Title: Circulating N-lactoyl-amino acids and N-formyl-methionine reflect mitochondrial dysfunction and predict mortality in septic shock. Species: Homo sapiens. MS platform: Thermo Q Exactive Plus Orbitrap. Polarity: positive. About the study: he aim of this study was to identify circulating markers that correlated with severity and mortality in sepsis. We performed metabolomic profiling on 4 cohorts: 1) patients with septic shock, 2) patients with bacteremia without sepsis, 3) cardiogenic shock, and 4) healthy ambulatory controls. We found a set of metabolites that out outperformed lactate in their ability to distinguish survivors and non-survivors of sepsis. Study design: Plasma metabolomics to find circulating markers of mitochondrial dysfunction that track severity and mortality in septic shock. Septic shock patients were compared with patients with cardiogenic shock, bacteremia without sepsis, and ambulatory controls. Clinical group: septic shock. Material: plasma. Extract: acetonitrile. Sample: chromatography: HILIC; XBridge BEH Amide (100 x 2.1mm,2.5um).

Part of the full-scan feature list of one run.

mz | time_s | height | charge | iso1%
251.036 | 295 | 3.6e6 | 1 | 4
85.028 | 295 | 1.8e6 | - | -
167.048 | 295 | 1.4e6 | - | -
104.071 | 298 | 2.1e7 | 1 | 4
86.096 | 298 | 1.1e7 | 1 | 6
204.123 | 299 | 7.7e8 | 1 | 10
407.238 | 299 | 3.1e7 | 1 | 19
207.142 | 299 | 2.7e7 | 1 | 9
85.028 | 299 | 7.3e6 | 1 | 5
226.105 | 299 | 6.8e6 | 1 | 10
205.121 | 299 | 2.3e6 | - | -
410.257 | 299 | 1.7e6 | - | -
432.270 | 300 | 7.2e6 | 1 | 20
204.136 | 301 | 1.6e6 | - | -
229.154 | 302 | 4.7e7 | 1 | 12
143.081 | 302 | 7.6e6 | 1 | 11
246.095 | 302 | 2.3e6 | - | -
169.986 | 302 | 1.7e6 | - | -
70.065 | 304 | 1.3e7 | 1 | 9
130.086 | 304 | 8.5e6 | 1 | 8
140.068 | 304 | 2.3e6 | 1 | 9
165.063 | 304 | 1.8e6 | - | -
199.069 | 304 | 1.6e6 | - | -
204.030 | 304 | 1.6e6 | - | -
144.102 | 304 | 1.5e6 | - | -
180.049 | 304 | 1.3e6 | - | -
116.071 | 305 | 5.5e8 | 1 | 0
186.112 | 305 | 3.6e7 | 1 | 10
117.074 | 305 | 3.2e7 | 1 | 2
205.068 | 305 | 1.5e7 | 1 | 6
137.071 | 305 | 9.9e6 | 1 | 7
241.154 | 305 | 8.8e6 | 1 | 12
148.004 | 305 | 3.1e6 | - | -
173.092 | 305 | 1.5e6 | 1 | 13
203.052 | 306 | 5.4e7 | 1 | 7
209.073 | 306 | 3.4e7 | - | -
174.087 | 306 | 1.2e7 | 1 | 7
86.096 | 306 | 6.6e6 | - | -
481.132 | 306 | 5.3e6 | 1 | 19
244.079 | 306 | 2.9e6 | - | -
208.069 | 306 | 2.4e6 | - | -
182.048 | 306 | 2.1e6 | 1 | 7
250.099 | 306 | 1.9e6 | - | -
528.132 | 306 | 1.5e6 | 1 | 25
144.065 | 307 | 3.0e6 | 1 | 11
183.074 | 307 | 1.7e6 | - | -
141.066 | 308 | 2.7e7 | 1 | 7
198.087 | 308 | 2.2e6 | 1 | 7
119.016 | 308 | 1.5e6 | - | -
248.149 | 309 | 4.1e7 | 1 | 11
147.047 | 309 | 3.5e7 | 1 | 6
157.061 | 309 | 2.6e7 | 1 | 6
164.074 | 309 | 2.5e7 | 1 | 7
161.092 | 309 | 1.4e7 | 1 | 7
268.154 | 309 | 1.2e7 | 1 | 15
282.119 | 309 | 1.1e7 | 1 | 9
182.081 | 309 | 8.6e6 | 1 | 11
188.128 | 309 | 7.4e6 | 1 | 9
204.133 | 309 | 4.8e6 | 1 | 9
144.065 | 309 | 4.6e6 | 1 | 7
133.061 | 309 | 3.9e6 | 1 | 5
115.050 | 309 | 3.1e6 | - | -
111.055 | 309 | 2.2e6 | 1 | 6
136.076 | 309 | 2.0e6 | 1 | 8
165.055 | 309 | 1.8e6 | 1 | 10
312.111 | 310 | 4.6e6 | 1 | 11
241.070 | 310 | 3.9e6 | 2 | 23
198.097 | 310 | 3.0e6 | 1 | 7
318.131 | 310 | 2.6e6 | - | -
180.086 | 310 | 1.8e6 | 1 | 7
517.062 | 310 | 1.8e6 | 1 | 24
247.092 | 312 | 5.9e7 | 1 | 10
414.053 | 312 | 3.2e7 | 1 | 16
370.063 | 312 | 3.3e6 | 1 | 15
436.035 | 312 | 2.4e6 | 1 | 16
479.202 | 312 | 1.5e6 | 1 | 24
104.071 | 313 | 4.3e7 | 1 | 5
277.089 | 313 | 1.7e6 | 1 | 9
230.096 | 314 | 1.5e7 | 1 | 10
252.077 | 314 | 5.6e6 | 1 | 8
263.074 | 314 | 3.8e6 | 1 | 9
402.053 | 314 | 1.9e6 | 1 | 15
146.092 | 315 | 6.6e6 | 1 | 5
457.168 | 315 | 6.2e6 | - | -
246.091 | 315 | 4.4e6 | - | -
344.134 | 315 | 3.8e6 | 1 | 17
106.086 | 315 | 2.9e6 | 1 | 5
350.154 | 315 | 2.3e6 | 1 | 10
132.077 | 315 | 1.9e6 | 1 | 5
229.088 | 315 | 1.5e6 | - | -
245.083 | 315 | 1.4e6 | - | -
269.124 | 316 | 8.3e6 | 1 | 11
128.071 | 316 | 3.0e6 | 1 | 6
396.108 | 316 | 3.0e6 | - | -
280.139 | 316 | 2.6e6 | 1 | 11
286.159 | 316 | 1.6e6 | - | -
302.142 | 316 | 1.3e6 | 1 | 15
169.035 | 317 | 8.5e6 | 1 | 6
227.128 | 319 | 1.5e6 | 1 | 13
90.055 | 320 | 3.5e6 | 1 | 4
346.222 | 320 | 1.9e6 | 1 | 22
122.081 | 321 | 7.2e7 | 1 | 0
123.084 | 321 | 3.2e6 | 1 | 13
131.118 | 321 | 3.1e6 | 1 | 6
117.066 | 321 | 1.4e6 | 1 | 6
344.206 | 321 | 1.4e6 | 1 | 21
114.091 | 321 | 1.3e6 | 1 | 7
160.097 | 322 | 4.0e6 | 1 | 7
230.186 | 322 | 1.7e6 | 1 | 11
104.071 | 323 | 2.1e7 | - | -
143.082 | 323 | 7.6e6 | 1 | 7
166.086 | 323 | 3.8e6 | 1 | 9
86.060 | 323 | 1.7e6 | - | -
129.066 | 325 | 7.5e6 | 1 | 6
160.901 | 326 | 1.5e6 | - | -
156.042 | 327 | 3.8e6 | 1 | 6
179.982 | 327 | 1.7e6 | - | -
316.920 | 328 | 1.9e6 | 1 | 6
218.943 | 328 | 1.6e6 | - | -
274.852 | 328 | 1.5e6 | - | -
214.084 | 328 | 1.4e6 | - | -
136.940 | 329 | 2.2e8 | 1 | 0
234.917 | 329 | 9.1e7 | 1 | 5
332.894 | 329 | 7.1e7 | 1 | 7
176.875 | 329 | 6.3e7 | - | -
178.873 | 329 | 1.3e7 | - | -
430.871 | 329 | 1.2e7 | 1 | 9
290.883 | 329 | 1.0e7 | 1 | 4
528.848 | 329 | 9.3e6 | 1 | 10
626.825 | 329 | 5.9e6 | 1 | 13
372.829 | 329 | 5.5e6 | 1 | 6
137.943 | 329 | 4.8e6 | - | -
96.928 | 329 | 4.0e6 | - | -
192.907 | 329 | 2.7e6 | - | -
470.806 | 329 | 2.5e6 | 1 | 10
336.890 | 329 | 2.0e6 | 1 | 8
119.925 | 329 | 2.0e6 | - | -
666.759 | 329 | 1.7e6 | 1 | 17
238.913 | 329 | 1.4e6 | - | -
168.977 | 332 | 3.2e7 | - | -
165.967 | 332 | 2.9e7 | 1 | 3
94.930 | 332 | 2.6e7 | - | -
364.930 | 332 | 6.3e6 | 1 | 4
361.920 | 332 | 5.9e6 | 1 | 8
266.954 | 332 | 5.3e6 | - | -
263.944 | 332 | 5.1e6 | 1 | 5
170.975 | 332 | 4.7e6 | - | -
132.066 | 332 | 2.2e6 | - | -
462.907 | 332 | 1.6e6 | - | -
295.980 | 332 | 1.6e6 | - | -
560.885 | 332 | 1.5e6 | - | -
459.897 | 332 | 1.4e6 | - | -
136.945 | 332 | 1.4e6 | 1 | 8
393.957 | 332 | 1.4e6 | - | -
268.952 | 332 | 1.3e6 | - | -
136.946 | 332 | 1.3e6 | - | -
557.874 | 332 | 1.3e6 | 1 | 13
140.936 | 332 | 1.3e6 | - | -
93.065 | 333 | 1.2e7 | - | -
90.055 | 333 | 1.0e7 | 1 | 3
334.992 | 333 | 2.0e6 | - | -
132.077 | 334 | 1.3e8 | 1 | 0
170.033 | 334 | 1.1e8 | 1 | 5
207.988 | 334 | 5.9e7 | 1 | 4
305.965 | 334 | 9.4e6 | 1 | 7
152.022 | 334 | 8.3e6 | 1 | 5
133.080 | 334 | 6.0e6 | 1 | 8
377.013 | 334 | 4.8e6 | 1 | 10
246.004 | 334 | 4.4e6 | 1 | 7
135.095 | 334 | 3.1e6 | - | -
173.051 | 334 | 2.8e6 | - | -
403.942 | 334 | 2.7e6 | 1 | 9
245.944 | 334 | 2.6e6 | - | -
338.002 | 334 | 2.1e6 | - | -
343.981 | 334 | 1.6e6 | 1 | 13
501.919 | 334 | 1.5e6 | - | -
133.074 | 334 | 1.4e6 | - | -
211.007 | 334 | 1.3e6 | - | -
114.032 | 336 | 3.0e6 | - | -
96.928 | 338 | 3.9e6 | - | -
298.045 | 338 | 2.3e6 | - | -
369.093 | 338 | 1.6e6 | - | -
200.068 | 339 | 1.6e8 | 1 | 8
209.125 | 339 | 7.3e7 | 1 | 7
140.995 | 339 | 1.1e7 | 1 | 4
361.173 | 339 | 1.0e7 | 1 | 14
370.230 | 339 | 6.4e6 | 1 | 15
76.076 | 339 | 2.0e6 | - | -
171.169 | 340 | 1.0e8 | 1 | 9
195.977 | 340 | 4.6e6 | 1 | 4
522.278 | 340 | 4.0e6 | - | -
323.217 | 341 | 1.3e7 | 1 | 15
102.091 | 341 | 7.6e6 | - | -
332.274 | 341 | 7.0e6 | 1 | 14
102.055 | 341 | 2.3e6 | - | -
74.060 | 341 | 1.4e6 | - | -
222.940 | 341 | 1.4e6 | - | -
162.112 | 342 | 4.8e8 | 1 | 8
171.169 | 342 | 1.4e8 | 1 | 7
120.065 | 342 | 1.2e7 | 1 | 4
177.159 | 342 | 4.9e6 | - | -
170.092 | 342 | 4.6e6 | 1 | 10
204.977 | 342 | 4.0e6 | - | -
165.131 | 342 | 2.7e6 | - | -
163.110 | 342 | 1.8e6 | - | -
317.056 | 342 | 1.7e6 | 1 | 12
129.066 | 343 | 8.5e7 | 1 | 5
203.175 | 343 | 4.1e7 | 1 | 10
153.158 | 343 | 1.8e7 | - | -
84.081 | 343 | 8.0e6 | 1 | 5
160.901 | 343 | 4.6e6 | - | -
176.103 | 343 | 3.5e6 | - | -
102.091 | 345 | 6.2e7 | 1 | 6
144.927 | 345 | 1.5e7 | - | -
140.047 | 345 | 7.6e6 | 1 | 6
151.048 | 345 | 7.0e6 | - | -
189.003 | 345 | 3.0e6 | - | -
144.102 | 345 | 2.9e6 | - | -
78.956 | 345 | 2.3e6 | - | -
76.039 | 345 | 2.2e6 | - | -
300.946 | 345 | 2.1e6 | - | -
125.021 | 345 | 2.1e6 | - | -
218.943 | 345 | 1.9e6 | - | -
135.977 | 345 | 1.4e6 | - | -
78.046 | 345 | 1.4e6 | - | -
192.074 | 345 | 1.3e6 | - | -
184.094 | 346 | 2.9e7 | 1 | 7
124.073 | 346 | 2.4e7 | 1 | 5
284.972 | 346 | 2.1e7 | 1 | 6
120.003 | 346 | 1.9e7 | 1 | 3
173.030 | 346 | 1.3e7 | - | -
202.969 | 346 | 8.8e6 | - | -
120.966 | 346 | 8.3e6 | - | -
193.151 | 346 | 7.6e6 | 1 | 7
164.029 | 346 | 4.0e6 | - | -
191.114 | 346 | 3.6e6 | - | -
242.962 | 346 | 3.4e6 | - | -
241.998 | 346 | 2.3e6 | - | -
175.140 | 346 | 2.2e6 | - | -
225.157 | 346 | 2.2e6 | - | -
337.035 | 346 | 1.8e6 | - | -
154.059 | 346 | 1.4e6 | - | -
284.009 | 347 | 9.9e6 | 1 | 7
366.975 | 347 | 5.5e6 | 1 | 12
286.016 | 347 | 4.8e6 | - | -
448.978 | 347 | 3.9e6 | 1 | 10
266.097 | 347 | 3.8e6 | 1 | 8
448.015 | 347 | 2.5e6 | - | -
530.018 | 347 | 2.2e6 | - | -
366.012 | 347 | 2.2e6 | - | -
307.970 | 347 | 2.2e6 | - | -
530.981 | 347 | 2.0e6 | 1 | 11
202.006 | 347 | 2.0e6 | - | -
104.989 | 347 | 1.9e6 | - | -
450.021 | 347 | 1.4e6 | - | -
612.021 | 347 | 1.4e6 | - | -
269.011 | 347 | 1.4e6 | - | -
186.987 | 349 | 1.4e6 | - | -
597.010 | 350 | 2.8e7 | 1 | 15
761.016 | 350 | 9.8e6 | 1 | 20
843.019 | 350 | 6.0e6 | 1 | 21
567.989 | 350 | 5.6e6 | 1 | 8
526.988 | 350 | 4.6e6 | - | -
254.983 | 350 | 4.1e6 | - | -
608.991 | 350 | 3.2e6 | 1 | 11
925.022 | 350 | 2.8e6 | 1 | 29
731.995 | 350 | 1.9e6 | 1 | 17
772.997 | 350 | 1.4e6 | - | -
268.998 | 351 | 3.9e8 | 1 | 7
104.992 | 351 | 3.1e8 | 1 | 2
186.995 | 351 | 2.1e8 | 1 | 5
351.001 | 351 | 1.0e8 | 1 | 9
433.004 | 351 | 8.1e7 | 1 | 12
515.007 | 351 | 4.9e7 | 1 | 13
679.013 | 351 | 1.5e7 | 1 | 19
146.019 | 351 | 1.2e7 | - | -
690.993 | 351 | 2.5e6 | 1 | 15
649.992 | 351 | 2.5e6 | 1 | 12
948.984 | 351 | 1.9e6 | 1 | 38
568.491 | 351 | 1.4e6 | - | -
229.155 | 353 | 3.6e6 | 1 | 10
251.137 | 353 | 2.0e6 | - | -
191.040 | 355 | 3.4e7 | 1 | 5
169.058 | 355 | 2.1e7 | 1 | 5
147.076 | 355 | 1.2e7 | 1 | 6
130.050 | 355 | 9.8e6 | 1 | 7
355.046 | 355 | 8.4e6 | 1 | 10
273.043 | 355 | 8.2e6 | 1 | 8
437.049 | 355 | 4.5e6 | 1 | 11
519.052 | 355 | 3.9e6 | 1 | 17
601.055 | 355 | 3.2e6 | 1 | 20
151.048 | 355 | 2.5e6 | - | -
295.025 | 355 | 2.4e6 | - | -
84.044 | 355 | 1.9e6 | - | -
152.032 | 355 | 1.8e6 | - | -
379.007 | 355 | 1.8e6 | - | -
213.022 | 355 | 1.8e6 | - | -
683.058 | 355 | 1.5e6 | 1 | 34
200.040 | 357 | 3.3e6 | 1 | 8
156.077 | 357 | 3.2e6 | 1 | 8
186.988 | 357 | 1.5e6 | - | -
178.059 | 358 | 3.3e6 | - | -
104.107 | 358 | 2.1e6 | - | -
314.020 | 358 | 1.7e6 | - | -
153.024 | 359 | 5.7e6 | - | -
150.014 | 359 | 4.2e6 | - | -
317.030 | 359 | 2.0e6 | - | -
104.107 | 361 | 7.3e6 | 1 | 5
177.025 | 361 | 5.1e6 | 1 | 5
280.092 | 361 | 3.1e6 | - | -
133.061 | 361 | 1.6e6 | - | -
362.095 | 361 | 1.5e6 | - | -
155.043 | 361 | 1.5e6 | - | -
341.031 | 361 | 1.3e6 | - | -
146.117 | 362 | 1.8e7 | 1 | 7
168.099 | 362 | 5.8e6 | 1 | 6
250.102 | 362 | 3.1e6 | 1 | 14
198.085 | 366 | 2.0e6 | - | -
220.067 | 366 | 1.9e6 | - | -
170.092 | 366 | 1.4e6 | - | -
160.133 | 368 | 2.0e7 | 1 | 8
182.115 | 368 | 3.1e6 | 1 | 11
264.118 | 369 | 2.4e6 | - | -
521.928 | 369 | 1.4e6 | 2 | 36
591.950 | 370 | 2.4e6 | 1 | 13
376.941 | 370 | 1.9e6 | - | -
685.934 | 370 | 1.7e6 | - | -
603.930 | 370 | 1.6e6 | - | -
104.992 | 371 | 3.3e8 | 1 | 2
292.959 | 371 | 5.4e7 | 1 | 6
538.968 | 371 | 2.2e7 | 1 | 11
146.019 | 371 | 1.3e7 | 1 | 4
144.985 | 371 | 5.0e6 | - | -
496.958 | 371 | 3.2e6 | - | -
808.938 | 371 | 2.6e6 | 1 | 17
269.014 | 371 | 2.1e6 | - | -
516.986 | 371 | 2.1e6 | 1 | 13
390.993 | 371 | 1.8e6 | - | -
890.942 | 371 | 1.8e6 | 1 | 24
472.997 | 371 | 1.7e6 | 1 | 10
622.950 | 371 | 1.4e6 | 1 | 14
268.979 | 371 | 1.3e6 | - | -
796.958 | 371 | 1.3e6 | 1 | 16
374.962 | 373 | 2.8e7 | 1 | 8
456.965 | 373 | 1.9e7 | 1 | 11
620.971 | 373 | 1.5e7 | 1 | 13
702.974 | 373 | 1.0e7 | 1 | 18
784.977 | 373 | 6.8e6 | 1 | 21
271.002 | 373 | 5.0e6 | - | -
567.989 | 373 | 4.9e6 | 1 | 10
843.019 | 373 | 4.8e6 | 1 | 20
866.980 | 373 | 4.3e6 | - | -
497.967 | 373 | 4.2e6 | - | -
579.969 | 373 | 4.0e6 | 1 | 9
726.935 | 373 | 3.5e6 | 1 | 18
268.987 | 373 | 2.9e6 | - | -
509.947 | 373 | 2.7e6 | - | -
661.972 | 373 | 2.7e6 | 1 | 17
550.949 | 373 | 2.6e6 | - | -
649.992 | 373 | 2.6e6 | - | -
948.983 | 373 | 2.4e6 | - | -
632.952 | 373 | 2.3e6 | - | -
925.022 | 373 | 2.2e6 | 1 | 30
673.953 | 373 | 2.1e6 | 2 | 43
743.975 | 373 | 2.0e6 | 1 | 14
714.955 | 373 | 1.9e6 | 1 | 21
188.999 | 373 | 1.9e6 | - | -
468.946 | 373 | 1.8e6 | - | -
690.993 | 373 | 1.8e6 | - | -
755.956 | 373 | 1.5e6 | - | -
568.491 | 373 | 1.4e6 | 2 | 36
226.988 | 374 | 5.3e7 | 1 | 5
332.952 | 374 | 6.2e6 | 1 | 6
644.932 | 374 | 4.4e6 | 1 | 13
480.926 | 374 | 4.2e6 | - | -
562.929 | 374 | 4.2e6 | 1 | 12
398.923 | 374 | 3.9e6 | - | -
414.955 | 374 | 3.1e6 | - | -
578.961 | 374 | 1.9e6 | - | -
458.945 | 374 | 1.7e6 | - | -
540.947 | 374 | 1.5e6 | - | -
128.953 | 376 | 1.4e8 | 1 | 1
250.949 | 376 | 1.3e7 | 1 | 4
316.920 | 376 | 4.2e6 | 1 | 5
210.956 | 376 | 3.6e6 | - | -
234.918 | 377 | 5.0e6 | - | -
168.946 | 377 | 3.0e6 | - | -
274.910 | 377 | 2.3e6 | - | -
178.059 | 378 | 5.5e6 | 1 | 7
286.101 | 378 | 2.8e6 | - | -
192.074 | 378 | 1.6e6 | - | -
102.091 | 378 | 1.5e6 | - | -
359.031 | 379 | 9.8e6 | 1 | 20
264.119 | 379 | 5.2e6 | - | -
203.052 | 379 | 4.7e6 | 1 | 6
381.013 | 379 | 4.2e6 | 1 | 20
169.058 | 379 | 2.1e6 | 1 | 6
315.068 | 380 | 7.6e7 | 1 | 22
337.049 | 380 | 2.9e7 | 1 | 21
629.126 | 380 | 1.9e6 | 1 | 47
